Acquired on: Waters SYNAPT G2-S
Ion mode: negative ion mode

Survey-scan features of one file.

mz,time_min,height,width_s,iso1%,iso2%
421.2740,9.72,5.3e2,10,-,-
674.5202,9.72,4.5e2,15,-,-
275.1690,9.72,4.4e2,17,-,-
1043.5867,9.72,4.3e2,25,-,-
311.2255,9.72,3.8e2,5,-,-
392.2557,9.72,3.1e2,8,-,-
700.3963,9.72,3.1e2,6,-,-
639.4819,9.74,7.6e2,12,-,-
737.5566,9.74,6.8e2,4,-,-
1187.7733,9.74,6.2e2,21,-,-
192.9288,9.74,6.1e2,6,-,-
729.1826,9.74,5.8e2,17,-,-
471.3341,9.75,1.1e3,5,-,-
474.4038,9.75,8.3e2,5,-,-
582.5204,9.75,7.5e2,17,-,-
778.5669,9.75,6.1e2,20,-,-
397.2307,9.75,5.5e2,8,-,-
367.2463,9.77,7.0e2,13,-,-
745.4874,9.77,5.9e2,32,-,-
483.3104,9.79,8.7e2,12,-,-
395.1746,9.79,5.3e2,9,-,-
754.5745,9.79,5.1e2,8,-,-
314.1715,9.79,4.7e2,10,-,-
409.1863,9.79,4.5e2,17,-,-
677.4174,9.82,1.0e3,6,-,-
1045.5917,9.82,6.3e2,6,-,-
679.4137,9.82,5.3e2,7,-,-
625.4733,9.82,5.3e2,17,-,-
335.1932,9.82,5.1e2,9,-,-
455.2706,9.82,4.3e2,8,-,-
803.6364,9.82,2.9e2,9,-,-
819.4734,9.83,6.5e2,9,-,-
763.3179,9.83,6.1e2,5,-,-
838.6064,9.83,5.9e2,22,-,-
862.6057,9.83,4.7e2,13,-,-
233.1537,9.83,3.4e2,10,-,-
739.3832,9.85,7.3e2,7,-,-
782.6038,9.85,5.3e2,26,-,-
755.3489,9.85,5.1e2,6,-,-
817.3315,9.87,1.1e3,5,-,-
943.6072,9.87,9.9e2,6,-,-
1013.5659,9.87,9.1e2,4,-,-
289.2178,9.87,7.7e2,6,-,-
707.3757,9.87,5.4e2,5,-,-
1071.8082,9.87,4.7e2,9,-,-
712.4104,9.88,1.1e3,6,63,-
452.3172,9.88,8.3e2,9,-,-
654.3881,9.88,7.2e2,4,-,-
433.1335,9.88,6.8e2,9,-,-
421.1711,9.88,6.1e2,9,-,-
891.6698,9.88,5.1e2,6,-,-
699.3921,9.90,1.2e3,8,-,-
819.3297,9.90,5.8e2,6,-,-
766.3381,9.92,4.7e2,7,-,-
